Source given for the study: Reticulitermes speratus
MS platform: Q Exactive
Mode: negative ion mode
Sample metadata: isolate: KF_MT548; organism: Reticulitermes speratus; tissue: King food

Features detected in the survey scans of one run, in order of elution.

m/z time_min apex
686.7448 36.29 1.4e4
768.7088 36.29 1.1e4
642.7692 36.29 1.1e4
648.7793 36.29 1.0e4
508.7897 36.29 9.5e3
238.9325 36.29 9.4e3
524.7639 36.29 8.9e3
501.8495 36.29 8.2e3
664.7536 36.29 8.1e3
440.8024 36.33 1.0e4
433.8629 36.33 1.0e4
438.8043 36.33 9.5e3
594.7661 36.33 8.4e3
707.7521 36.33 8.3e3
600.7839 36.40 4.6e4
518.8199 36.40 3.3e4
670.7711 36.40 1.2e4
618.7568 36.40 9.5e3
669.7870 36.40 9.5e3
804.7478 36.40 9.4e3
417.9025 36.43 1.1e4
585.8262 36.43 1.1e4
356.8406 36.43 1.0e4
552.8618 36.47 2.5e4
574.7803 36.47 1.2e4
662.7543 36.47 1.0e4
654.7966 36.47 1.0e4
404.8662 36.47 8.8e3
840.6183 36.49 5.3e4
806.5973 36.49 4.6e4
578.7919 36.49 2.4e4
442.8150 36.49 2.3e4
307.8576 36.49 2.2e4
580.7913 36.49 1.5e4
501.8653 36.49 1.4e4
698.7933 36.49 1.1e4
563.1322 36.49 9.8e3
754.7332 36.49 9.7e3
590.7557 36.49 9.4e3
459.8076 36.49 9.0e3
